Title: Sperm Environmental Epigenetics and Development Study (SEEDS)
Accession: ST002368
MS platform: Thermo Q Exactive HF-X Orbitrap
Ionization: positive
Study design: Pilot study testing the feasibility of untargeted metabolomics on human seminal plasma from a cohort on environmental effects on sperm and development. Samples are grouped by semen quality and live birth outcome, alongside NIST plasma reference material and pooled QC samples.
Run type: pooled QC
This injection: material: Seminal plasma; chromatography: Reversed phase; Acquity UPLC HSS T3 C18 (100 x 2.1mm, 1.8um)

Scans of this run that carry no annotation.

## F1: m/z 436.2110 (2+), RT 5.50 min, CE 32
- major (>25%): 72.0809 84.0445 86.0964 110.0714 129.1024 209.0559 227.0660 355.1620 436.2096
- moderate (5-25%): 84.0808 88.0396 101.0710 118.0862 139.0507 167.0446 185.0559 239.1501 240.1342 284.0880 319.1393 337.1503 361.2076 372.1854 383.1588 471.2574 472.2433 489.2676 754.3466

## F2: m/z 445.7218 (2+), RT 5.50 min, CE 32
- major (>25%): 86.0964 110.0715 120.0810 379.2032 445.7224
- moderate (5-25%): 84.0808 106.0500 129.1026 167.0919 195.0880 253.1158 263.1259 305.6706 314.1485 319.6665 336.6600 379.7047 393.2015 393.7084 436.7151 507.2353 525.2415 638.3269
- minor (<5%): 72.0806 84.0441 111.0749 254.1178 282.1205

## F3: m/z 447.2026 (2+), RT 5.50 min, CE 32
- major (>25%): 72.0809 447.2017
- moderate (5-25%): 84.0444 84.0809 86.0965 101.0708 110.0715 129.1022 201.1230 209.0545 227.0670 288.6034 355.1598 380.2123 381.6325 397.6688 403.1595
- minor (<5%): 120.0808 239.1505 240.1338 284.0881 294.6039 302.6008 337.1510 383.1589 438.1940 754.3342 871.4159

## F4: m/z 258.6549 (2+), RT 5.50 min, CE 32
- major (>25%): 84.0444 84.0807 86.0964 129.1023 240.1348 250.6962 258.6558
- moderate (5-25%): 56.0498 58.0655 74.0605 85.0286 100.0760 102.0551 104.1080 112.1125 132.1031 155.0813 164.9008 218.8718 229.1183 236.6442 243.9323 244.9286 257.1150 260.1970 359.1906 371.2264 389.2437

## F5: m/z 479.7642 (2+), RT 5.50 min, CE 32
- major (>25%): 84.0445 86.0965 110.0715 473.2209 473.5544
- moderate (5-25%): 70.0652 72.0808 84.0808 88.0393 102.0550 129.1027 130.0504 132.1022 147.0768 181.0620 201.1251 226.1195 231.0983 243.1435 259.0932 275.1709 354.1659 389.2144 405.1637 420.1873 473.8848 488.2852 587.3518

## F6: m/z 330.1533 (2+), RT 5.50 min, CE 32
- major (>25%): 84.0445 86.0964 116.0709 132.1018 136.0763 141.0652 187.1445
- moderate (5-25%): 58.0033 70.0652 72.9533 84.0800 101.0706 129.1029 148.4516 168.9238 197.1304 315.8863 496.1348

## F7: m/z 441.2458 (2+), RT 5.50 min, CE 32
- major (>25%): 86.0964 110.0713 201.1233 441.2497
- moderate (5-25%): 84.0445 84.0807 87.0553 88.0393 129.1023 141.1021 156.1016 183.1130 202.1271 218.1498 229.1180 251.1513 266.1618 327.1880 355.2089 383.7343 539.3326 653.3738
- minor (<5%): 158.0921 186.0885 343.1599 432.7455 468.2935 636.3406

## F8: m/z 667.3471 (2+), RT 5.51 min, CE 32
- major (>25%): 110.0717 129.1023 640.3293 640.8284 658.3402 658.8414 667.3463
- moderate (5-25%): 102.0545 130.0496 136.0758 147.0763 185.1650 186.1242 192.1019 210.1120 234.1093 237.1248 240.1345 255.1341 490.2575 583.3011 619.3255 619.8106 625.3273 625.8225 631.3219 649.3324 649.8342

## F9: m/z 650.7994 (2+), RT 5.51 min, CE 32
- major (>25%): 101.0711 102.0551 110.0715 129.1024 140.0707 185.1650 213.1596 231.0977 752.7068 753.0410 789.3859 789.7164 790.0526 790.3890 795.3890 795.7288 796.0615
- moderate (5-25%): 130.0503 147.0771 186.1675 201.1235 203.1016 243.1026 753.3722 783.7122 784.0560 796.3968 833.4189

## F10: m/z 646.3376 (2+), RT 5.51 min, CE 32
- major (>25%): 129.1024 646.3355
- moderate (5-25%): 101.0710 102.0551 110.0715 130.0501 130.1057 140.0704 145.0612 147.0768 173.1284 185.1643 195.0812 240.1343 517.2259 558.3133 558.6395 616.3007 642.7344 642.9342 643.1381 661.3239 699.8536 700.3467 755.3777 763.8883 764.3898 794.4249

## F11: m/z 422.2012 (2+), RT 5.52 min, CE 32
- major (>25%): 70.0652 87.0553 185.0556 229.1549
- moderate (5-25%): 70.0289 86.0961 88.0395 167.0455 255.1082 272.1365 339.6287 348.1385 365.1797 386.1748 399.1962 422.2018 556.2090 581.1959 598.2261 614.3242 615.2534 729.3428
- minor (<5%): 112.0871 399.6981 413.6921 499.2954 501.2126 616.2504

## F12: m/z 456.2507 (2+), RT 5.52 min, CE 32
- major (>25%): 72.0810 84.0446 84.0810 86.0966 110.0713 129.1028 201.1230 397.1517 406.1511 446.6818
- moderate (5-25%): 70.0657 120.0822 136.0772 172.0699 206.7047 302.7484 313.3579 330.6288 339.6335 416.3437 447.1813

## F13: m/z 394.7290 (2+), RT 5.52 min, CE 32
- major (>25%): 72.0810 84.0443 86.0966 110.0714 129.1023 197.1305 201.1235 203.6150 223.1563 243.1342 251.1496
- moderate (5-25%): 60.0448 84.0805 105.0670 132.1030 153.0667 178.1346 216.0972 259.1315 289.1626 308.1637 354.1658 365.1956 371.1949 388.2240 423.1855 434.2111 560.2837

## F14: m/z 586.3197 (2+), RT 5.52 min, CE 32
- major (>25%): 84.0808 129.1024 586.3204
- moderate (5-25%): 102.0552 130.0500 147.0766 186.1238 234.1083 240.1341 419.2242 490.2627 565.2978 583.3087 589.3297
- minor (<5%): 84.0445 130.1056 171.1120 217.0816 257.1619 344.1927 362.2059 415.7604 470.2158 577.3124 577.8089 654.3685 682.3765 702.4139

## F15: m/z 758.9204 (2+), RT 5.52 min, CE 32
- major (>25%): 758.9231
- moderate (5-25%): 105.0659 129.1024 147.0765 216.0978 685.8865
- minor (<5%): 130.0499 181.0610 186.1237 199.0709 240.1344 260.1604 299.1344 317.1474 428.1710 446.1944 585.3395 660.3665 669.3606 686.3720 687.3665 731.4061 749.9296 750.4061 786.4377 830.4800 857.4850 943.5583

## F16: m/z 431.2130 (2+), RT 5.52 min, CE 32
- major (>25%): 110.0715 223.1553 431.2136 611.2762
- moderate (5-25%): 86.0961 138.0669 178.1340 251.1504 370.1325 374.6703 498.1911 612.2820 724.3575
- minor (<5%): 72.0809 83.0602 111.0740 224.1594 351.6675 365.6669 366.1582 375.1732 422.2118 422.7000 437.2189 453.1773 483.2208 566.2490 725.3504

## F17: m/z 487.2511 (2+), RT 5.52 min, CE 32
- major (>25%): 72.0808 186.1236 214.1183 760.3837
- moderate (5-25%): 88.0393 127.0866 141.1022 169.0971 187.1293 201.1232 229.1181 239.1504 532.2722 661.3149 761.3865
- minor (<5%): 70.0652 87.0553 102.0551 112.0870 115.0865 183.1127 241.1303 259.0921 313.1870 416.1779 433.2040 662.3178 869.4364

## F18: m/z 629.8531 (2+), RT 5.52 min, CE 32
- major (>25%): 129.1023 620.8498 621.3439 629.8541
- moderate (5-25%): 102.0549 129.0686 130.0502 147.0766 186.1238 196.1450 197.1278 214.1552 217.0809 224.1375 234.1084 240.1345 419.2243 548.2745 621.8414 647.3382
- minor (<5%): 101.0712 185.1648 216.0964 242.1479 353.1829 595.3474 612.3521 760.4217

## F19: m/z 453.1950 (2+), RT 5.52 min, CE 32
- major (>25%): 453.1939
- moderate (5-25%): 86.0958 110.0717 201.1229 224.1579 251.1478 252.1512 435.2163 438.1914 438.6879 444.1880 853.3848
- minor (<5%): 70.0645 84.0800 111.0734 129.1011 130.0478 176.0648 223.1586 425.2314 444.6805 483.2048 544.2584 564.7930 672.3115 854.3641 883.3879 884.3635

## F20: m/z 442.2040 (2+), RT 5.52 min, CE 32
- major (>25%): 186.1237 442.2035
- moderate (5-25%): 72.0808 86.0966 110.0712 201.1234 202.1264 214.1181 229.1204 313.1883 385.6603 386.1657 432.6653 748.3229 861.4066
- minor (<5%): 70.0650 84.0440 84.0806 87.0549 88.0391 127.0868 129.1017 141.1017 169.0963 419.1804 423.6668 620.2737 654.3876

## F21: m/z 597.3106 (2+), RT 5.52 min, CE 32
- major (>25%): 597.3115
- moderate (5-25%): 84.0809 129.1024 512.2440 611.3129 724.3984
- minor (<5%): 84.0445 86.0965 102.0550 110.0717 130.0500 140.0704 147.0765 201.1232 234.1087 240.1345 256.0890 378.2119 441.2094 483.2578 491.2928 565.2999 583.3112 588.3061 588.7987 589.2967 725.3931 960.5175

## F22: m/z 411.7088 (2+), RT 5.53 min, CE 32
- major (>25%): 84.0445 86.0965 110.0714 132.1021 197.1290 223.1554 243.1342 251.1503
- moderate (5-25%): 60.0447 72.0809 74.0600 84.0810 101.0710 129.0664 129.1022 130.0499 178.1346 281.6421 290.1594 308.1625 354.1659 365.1946 371.1875 394.1888 434.2121 452.2250 469.2611 580.2809

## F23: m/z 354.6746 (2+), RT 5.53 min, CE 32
- major (>25%): 84.0445 101.0711 110.0715 129.0658 223.1553 251.1507
- moderate (5-25%): 86.0967 132.1024 178.1337 197.1280 226.1254 240.0978 243.1341 281.6388 290.1627 308.1673 337.1551 365.1952 434.2146 451.2389 452.2285 469.2549
- minor (<5%): 60.0446 138.0660 198.0879 203.6148 223.0739 354.6707

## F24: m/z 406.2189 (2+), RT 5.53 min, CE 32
- major (>25%): 86.0965 110.0715 201.1236 406.2193
- moderate (5-25%): 72.0808 84.0445 84.0809 88.0394 129.1023 141.1023 147.1129 156.0764 156.1024 183.1134 202.1263 229.1181 266.1615 284.1711 348.7053 437.2149 468.2963 583.3202 584.3243
- minor (<5%): 130.0858 251.1510 344.1433 384.5266 397.2417

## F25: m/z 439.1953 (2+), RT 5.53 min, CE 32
- major (>25%): 110.0715
- moderate (5-25%): 72.0809 83.0600 84.0445 86.0963 87.0552 130.0490 164.1182 201.1236 209.1398 237.1367 253.0935 334.1491 352.1599 382.6520 434.4553 529.2686
- minor (<5%): 84.0813 88.0395 111.0744 130.0677 159.0922 353.1751 434.2006 465.2444 529.7544 541.5948 541.9208

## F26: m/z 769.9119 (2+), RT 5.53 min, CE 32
- major (>25%): 110.0717 129.1027 147.0760 181.0597 216.0978 240.1315 696.8853 697.3710 753.3824 761.3929 852.4576 965.5493 966.5361 1093.6256
- moderate (5-25%): 126.0533 130.0481 317.1403 640.3188 662.3517 678.3748 682.3299 682.8458 754.3629 760.8658 784.3454 853.4381 865.3691 1323.6556

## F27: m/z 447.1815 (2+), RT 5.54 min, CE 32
- major (>25%): 70.0653 72.0809 84.0444 86.0964 101.0709 110.0715 129.1026 187.1446
- moderate (5-25%): 84.0808 133.0613 136.0758 139.0876 165.0549 167.0914 173.1295 181.0619 182.0835 183.1133 195.0875 201.1238 226.1231 226.6479 269.1135 296.2007 302.7862 534.8997 571.9150 572.2558

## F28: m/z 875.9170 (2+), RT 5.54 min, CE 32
- major (>25%): 875.9093
- moderate (5-25%): 129.1022 164.1189 209.1394 237.1346 352.1621 805.4362 867.4016 1057.5209
- minor (<5%): 138.0571 201.1237 253.0939 334.1520 687.3754 694.3093 757.8519 758.3584 806.4206 807.3846 866.9066 867.8996 946.4030 973.4894 974.4888 1058.5057 1399.6302 1514.6638 1515.6666

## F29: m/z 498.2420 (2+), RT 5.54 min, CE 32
- major (>25%): 498.2424
- moderate (5-25%): 72.0810 186.1241 433.7211
- minor (<5%): 70.0656 84.0444 87.0551 127.0863 141.1021 169.0970 201.1247 214.1187 229.1172 313.1863 360.1912 369.1992 410.7173 424.7168 425.2109 434.2229 436.2167 464.2178 489.7324 490.2347 532.2736 844.4442 973.5043 974.4772

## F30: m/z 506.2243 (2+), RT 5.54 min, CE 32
- major (>25%): 347.1657 368.1766 506.2246
- moderate (5-25%): 72.0809 84.0445 84.0807 86.0962 105.0662 129.1026 130.0503 147.0767 181.0613 186.1236 216.0974 226.5944 338.6528 339.1562 347.6656 351.1361 368.6772 377.1848 432.6965 433.1976 441.7000 442.2078 497.2176 497.7129 731.4199

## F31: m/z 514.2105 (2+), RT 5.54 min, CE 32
- major (>25%): 72.0809 110.0714 186.1239 376.1654 462.2040 505.2065 514.2106
- moderate (5-25%): 86.0967 111.0752 112.0876 127.0868 141.1021 169.0981 185.1038 209.1399 214.1186 379.1058 426.6893 440.6836 441.1837 449.6869 453.6928 462.7038 470.1833 470.8905 496.1844 505.7024 507.5786

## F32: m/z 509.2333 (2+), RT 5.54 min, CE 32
- major (>25%): 491.1992 509.2330
- moderate (5-25%): 72.0807 87.0554 186.1239 214.1184 371.1837 435.7074 436.2140 444.7130 445.2095 482.1914 482.6887 490.7084 491.6995 499.2324 500.2132 500.7191 677.3648 719.3853
- minor (<5%): 86.0959 127.0869 129.1025 380.1880 464.2035 473.1906 490.2249 499.7328

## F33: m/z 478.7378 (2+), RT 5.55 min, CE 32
- major (>25%): 72.0809 88.0394 168.1133 186.1239 187.1067 435.2213 478.7427 643.3054
- moderate (5-25%): 70.0653 102.0551 112.0870 127.0869 141.1022 169.0965 183.1128 196.1083 201.1237 209.1288 214.1185 215.1022 229.1182 435.7248 514.2642 532.2723 661.3159 724.3640 742.3729 869.4410

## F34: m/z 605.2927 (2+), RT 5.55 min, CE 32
- major (>25%): 605.2968
- moderate (5-25%): 84.0809 110.0717 129.1025 318.1800 488.7420 541.2631 583.2838 583.7751 596.2950 596.7833 597.2775
- minor (<5%): 84.0445 101.0716 136.0765 254.1345 262.6476 396.1984 411.2014 434.7368 466.7354 486.2369 489.2482 510.2588 532.2595 574.2741 574.7670 587.7752

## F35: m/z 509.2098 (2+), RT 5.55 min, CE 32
- major (>25%): 72.0809 87.0553 186.1241 444.7123 482.1961 491.1995 491.7003 500.2144 500.7168
- moderate (5-25%): 84.0446 86.0961 127.0862 169.0962 214.1193 371.1831 380.1927 435.7042 436.2122 445.2152 464.2094 473.1916 473.6855 482.6956 490.7064 499.2300 499.7274 677.3628 719.3837

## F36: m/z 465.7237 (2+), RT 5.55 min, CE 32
- major (>25%): 110.0714 209.1399 237.1337 334.1514 352.1611
- moderate (5-25%): 70.0651 72.0806 138.0659 164.1184 236.1492 290.1614 437.2490 465.7235
- minor (<5%): 84.0448 84.0805 86.0963 111.0744 129.1027 132.4275 192.1125 201.1219 207.0890 238.1371 253.0916 288.1446 322.1172 350.1089 353.1610

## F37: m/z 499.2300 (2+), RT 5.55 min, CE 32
- major (>25%): 72.0809 186.1238 214.1192 433.7192 434.2225 434.7274 490.2293 974.5051
- moderate (5-25%): 70.0651 102.0549 112.0868 127.0869 141.1024 169.0975 187.1266 215.1198 229.1173 313.1861 360.6947 369.1984 369.6974 411.2188 425.2139 425.7082 489.7368 490.7248 766.3453 845.4523

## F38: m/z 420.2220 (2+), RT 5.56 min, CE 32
- major (>25%): 72.0806 84.0439 84.0812 86.0965 101.0714 110.0711 129.0670 129.1023 132.1026 197.1285 223.1561 251.1515 414.2334
- moderate (5-25%): 83.0607 102.0544 178.1339 186.1250 196.1454 243.1345 281.6430 333.2233 414.9070 434.2170 452.2229 469.2418 548.2629 766.1325 815.9618

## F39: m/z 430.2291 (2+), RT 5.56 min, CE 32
- major (>25%): 72.0809 171.1493 199.1440 661.3164
- moderate (5-25%): 70.0652 110.0715 112.0870 183.1135 201.1233 229.1184 239.1501 416.1827 532.2717 662.3193 760.3949
- minor (<5%): 84.0453 102.0563 115.0878 172.1517 211.1099 241.1319 259.0945 287.1386 385.2216 430.2311 433.2090 533.2805 643.3104

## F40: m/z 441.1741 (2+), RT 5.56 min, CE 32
- major (>25%): 70.0654 72.0808 84.0445 84.0806 86.0961 110.0712 129.1025 201.1246 239.1508 377.1750 432.1677 435.2312
- moderate (5-25%): 72.0895 101.0706 102.0544 112.0879 158.2110 183.1120 229.1176 326.6372 347.1703 423.1931 432.6785 486.2462 512.2821 654.3622

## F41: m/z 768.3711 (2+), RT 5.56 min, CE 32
- major (>25%): 110.0715 768.3751
- moderate (5-25%): 164.1185 209.1398 237.1346 590.3399 704.3242 759.3746 759.8623 842.4240 1299.6163
- minor (<5%): 138.0665 192.1153 201.1230 253.0933 334.1523 352.1606 462.2431 650.3112 694.3203 695.3271 704.8107 714.3375 843.4350 1071.5027 1171.5195 1184.5999 1300.6207

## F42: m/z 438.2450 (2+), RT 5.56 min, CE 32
- major (>25%): 72.0809 84.0810 86.0965 105.0661 110.0714 129.1024 181.0607 216.0982
- moderate (5-25%): 84.0445 88.0393 90.0552 133.0610 164.0343 189.1228 199.0719 209.1407 240.1362 370.7204 371.2159 379.7211 420.7325 429.2401 429.7315 454.2631 472.2784 571.3502 660.3911 687.3667

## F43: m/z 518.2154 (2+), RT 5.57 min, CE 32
- major (>25%): 72.0810 84.0445 84.0809 86.0965 87.0556 101.0707 110.0715 129.1024 186.1240 239.1506 482.1919 491.1982 491.7010 500.2028 654.8528
- moderate (5-25%): 102.0548 112.0871 112.1124 136.0768 141.1024 185.1659 197.1286 256.1751 369.2639 482.6905 500.7085 509.2100 655.3430

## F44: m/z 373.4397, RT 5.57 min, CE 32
- major (>25%): 110.0717
- moderate (5-25%): 84.0817 129.1023 285.6865

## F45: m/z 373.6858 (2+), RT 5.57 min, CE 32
- major (>25%): 110.0718
- moderate (5-25%): 62.4701 63.9748 70.0657 94.2145 131.6103 364.2001

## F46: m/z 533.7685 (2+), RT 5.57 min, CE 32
- major (>25%): 84.0442 84.0808 86.0963 110.0715 129.1022 239.1507 240.1560 533.7739
- moderate (5-25%): 101.0710 102.0555 112.0881 112.1128 113.0712 115.0877 129.1392 130.0867 136.0755 209.1416 242.1331 256.1784 257.1781 259.0916 365.6180 374.1273 404.2352 417.1812 524.7610 525.2713

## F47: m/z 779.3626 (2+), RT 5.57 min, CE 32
- major (>25%): 779.3626
- moderate (5-25%): 110.0714 209.1388 374.1426 590.3380 715.3187 715.8185 716.2941 770.3627 770.8571
- minor (<5%): 129.1020 164.1184 175.1196 201.1231 237.1349 302.1593 462.2419 644.3126 676.2930 706.3080 706.8041 714.3281 717.2964 758.3315 771.3480 842.4360 968.4096 969.3799

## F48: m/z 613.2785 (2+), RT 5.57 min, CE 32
- major (>25%): 86.0964 101.0714 110.0715 129.1021 229.1175 484.2881 585.3329
- moderate (5-25%): 112.0872 115.0872 120.0796 130.0670 147.0765 197.1279 201.1226 291.7322 302.7624 403.3823 562.2671 755.8852

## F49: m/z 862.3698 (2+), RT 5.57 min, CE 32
- major (>25%): 862.3625
- moderate (5-25%): 129.1023
- minor (<5%): 145.0609 186.0882 187.0710 195.0823 199.0717 216.0982 217.0824 256.1450 273.1192 274.1034 284.1399 324.1381 338.1344 600.7665 633.2774 661.2745 692.3177 742.3337 809.8481 847.3449 853.3574 853.8531 961.3843 1032.4232 1063.4725 1160.5284

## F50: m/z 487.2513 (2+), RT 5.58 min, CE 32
- major (>25%): 72.0807 186.1237 214.1185 532.2755 661.3233 760.3887
- moderate (5-25%): 70.0653 88.0395 127.0870 141.1034 169.0983 186.1588 201.1250 229.1185 302.8050 313.1862 384.4589 452.0828 662.3187 761.3768
- minor (<5%): 77.2919 239.1556 433.2075 533.2867

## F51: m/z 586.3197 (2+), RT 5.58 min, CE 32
- major (>25%): 84.0809 129.1025 586.3218
- moderate (5-25%): 84.0444 86.0961 105.0660 110.0716 130.0504 147.0771 186.1249 234.1092 240.1355 490.2662 565.3022 583.3130 589.3331 709.7038 710.0408
- minor (<5%): 101.0712 102.0549 129.0689 136.0770 199.0725 257.1607 419.2182 421.2219 577.8081 704.0133
